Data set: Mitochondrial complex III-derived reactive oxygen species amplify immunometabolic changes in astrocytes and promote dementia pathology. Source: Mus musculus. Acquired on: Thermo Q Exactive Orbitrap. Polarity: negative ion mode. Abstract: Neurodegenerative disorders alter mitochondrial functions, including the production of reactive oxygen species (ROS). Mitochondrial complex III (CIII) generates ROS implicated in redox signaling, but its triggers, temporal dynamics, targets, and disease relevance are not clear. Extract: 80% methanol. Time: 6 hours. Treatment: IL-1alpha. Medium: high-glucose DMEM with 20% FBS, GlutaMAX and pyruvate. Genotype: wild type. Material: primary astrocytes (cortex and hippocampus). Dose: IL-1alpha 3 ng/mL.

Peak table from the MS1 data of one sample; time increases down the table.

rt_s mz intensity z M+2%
568 210.931 4.3e4 - -
569 455.097 4.1e4 - -
571 463.009 3.9e4 - -
572 239.060 6.0e4 - -
572 175.072 5.7e4 - -
574 247.040 6.2e4 - -
576 181.029 5.0e5 - -
576 365.031 4.1e5 1 -
576 447.034 1.3e5 - -
576 283.016 1.1e5 - -
576 485.061 9.7e4 1 -
576 238.981 7.9e4 - -
576 299.002 6.5e4 - -
576 467.050 4.7e4 - -
576 387.025 4.0e4 - -
576 238.994 4.0e4 - -
576 114.936 3.9e4 - -
577 85.029 3.2e5 - -
577 278.981 1.9e5 - -
577 368.124 1.3e5 - -
577 425.052 1.3e5 - -
577 223.007 1.2e5 - -
577 260.963 6.8e4 - -
577 85.014 5.9e4 - -
577 627.072 4.0e4 - -
578 369.120 5.2e5 - -
578 223.020 3.1e5 1 -
578 403.057 2.8e5 1 33
578 403.070 2.7e5 1 -
578 463.078 1.3e5 1 -
578 178.973 1.3e5 - -
578 305.023 1.1e5 - -
578 365.018 1.0e5 - -
578 359.023 8.3e4 - -
578 171.015 8.1e4 - -
578 305.010 6.1e4 - -
578 447.021 5.7e4 - -
578 545.082 4.1e4 - -
579 156.991 2.7e5 - -
579 343.049 2.2e5 1 -
579 321.080 1.7e5 - -
579 258.982 1.2e5 - -
579 201.038 9.4e4 - -
579 252.066 9.3e4 - -
579 114.934 4.8e4 - -
579 337.054 4.2e4 - -
579 441.026 3.9e4 - -
579 101.009 3.9e4 - -
581 261.058 1.6e5 - -
581 153.017 1.1e5 - -
581 231.036 1.0e5 - -
581 117.929 9.8e4 - -
581 215.019 7.9e4 - -
581 217.018 7.7e4 - -
581 302.073 7.0e4 - -
581 171.027 6.8e4 - -
581 217.021 6.7e4 - -
581 215.016 5.3e4 - -
581 214.949 4.5e4 - -
582 215.041 2.1e5 - -
582 156.912 1.6e5 - -
582 275.054 1.6e5 - -
582 187.097 1.5e5 - -
582 348.086 1.3e5 - -
582 427.125 1.1e5 - -
582 215.046 1.1e5 - -
582 462.096 1.0e5 - -
582 370.124 7.9e4 - -
582 196.028 6.2e4 - -
582 277.050 5.6e4 - -
583 463.093 4.1e5 1 -
583 132.066 1.4e5 - -
583 540.132 1.4e5 - -
583 480.123 1.2e5 - -
583 146.082 7.1e4 - -
583 385.115 6.4e4 - -
583 660.172 5.9e4 - -
583 326.145 5.3e4 - -
583 119.039 4.7e4 - -
583 360.086 4.5e4 - -
584 75.009 3.2e5 - -
584 344.101 2.1e5 - -
584 164.038 1.8e5 - -
584 282.033 1.6e5 - -
584 274.177 1.5e5 - -
584 211.039 1.5e5 - -
584 414.093 7.9e4 - -
584 307.084 7.7e4 - -
584 179.118 6.2e4 - -
584 123.902 6.1e4 - -
584 374.074 5.7e4 - -
584 188.092 5.3e4 - -
584 329.108 4.9e4 - -
584 398.107 4.8e4 - -
584 222.044 4.7e4 - -
584 408.161 4.2e4 - -
584 130.014 4.2e4 - -
584 182.063 4.1e4 - -
584 86.033 4.1e4 - -
584 384.103 4.0e4 - -
585 211.083 3.7e5 - -
585 285.082 3.0e5 1 -
585 308.098 2.0e5 1 -
585 454.240 1.0e5 - -
585 360.130 9.6e4 - -
585 138.031 6.5e4 - -
585 293.068 5.9e4 - -
585 113.028 5.6e4 - -
585 407.166 5.5e4 - -
585 338.098 5.4e4 - -
585 284.125 5.4e4 - -
585 208.065 4.7e4 - -
585 797.232 4.6e4 - -
585 103.003 4.5e4 - -
585 136.048 4.4e4 - -
585 156.005 4.3e4 - -
587 114.028 5.5e5 - -
587 239.114 1.2e5 - -
587 349.161 9.7e4 - -
587 835.277 8.8e4 - -
587 480.108 7.4e4 - -
587 197.022 6.9e4 - -
587 755.286 5.4e4 - -
587 226.064 4.8e4 - -
587 89.028 3.9e4 - -
588 179.064 2.5e5 - -
588 241.081 1.7e5 - -
588 397.182 7.1e4 - -
588 179.071 6.5e4 - -
588 325.161 5.8e4 - -
588 400.098 5.1e4 - -
588 529.165 4.8e4 - -
588 201.124 4.5e4 - -
588 143.029 4.5e4 - -
588 173.093 4.4e4 - -
588 96.017 4.3e4 - -
589 122.025 3.7e5 - -
589 203.103 2.6e5 - -
589 253.009 2.4e5 - -
589 217.119 1.8e5 - -
589 460.125 1.4e5 - -
589 381.187 1.4e5 - -
589 715.230 1.3e5 - -
589 145.062 1.1e5 - -
589 146.046 1.0e5 - -
589 169.098 9.3e4 - -
589 383.167 7.5e4 - -
589 308.073 6.8e4 - -
589 149.024 5.8e4 - -
589 315.968 5.3e4 - -
589 273.120 4.8e4 - -
589 376.137 4.8e4 - -
590 496.179 5.7e5 1 -
590 436.158 5.1e5 1 -
590 753.282 4.7e5 1 -
590 137.986 3.4e5 - -
590 830.322 2.8e5 1 -
590 319.091 2.3e5 - -
590 312.130 1.8e5 - -
590 417.187 1.5e5 - -
590 269.087 1.2e5 - -
590 832.298 1.1e5 - -
590 912.318 7.4e4 - -
590 271.070 4.9e4 - -
590 243.077 4.0e4 - -
591 212.023 6.0e5 1 -
591 318.095 2.9e5 - -
591 655.221 1.5e5 - -
591 220.082 1.1e5 - -
591 156.001 8.3e4 - -
591 284.098 6.9e4 - -
591 113.020 6.5e4 - -
591 168.043 6.0e4 - -
591 179.043 5.1e4 - -
591 389.169 5.0e4 - -
591 151.026 4.5e4 - -
591 152.045 4.5e4 - -
591 166.051 4.3e4 - -
591 78.958 4.2e4 - -
592 161.056 3.4e5 - -
592 328.116 1.3e5 - -
592 428.108 1.3e5 - -
592 79.031 1.2e5 - -
592 387.154 1.1e5 - -
592 133.014 9.9e4 - -
592 81.034 8.0e4 - -
592 192.033 7.5e4 - -
592 367.135 6.7e4 - -
592 215.092 5.1e4 - -
592 145.039 4.8e4 - -
594 88.004 4.6e5 - -
594 171.006 4.3e5 - -
594 341.120 1.5e5 - -
594 529.175 1.0e5 - -
594 179.067 9.0e4 - -
594 369.151 6.9e4 - -
594 257.043 6.3e4 - -
594 833.300 5.5e4 - -
594 401.075 5.4e4 - -
594 91.778 5.4e4 - -
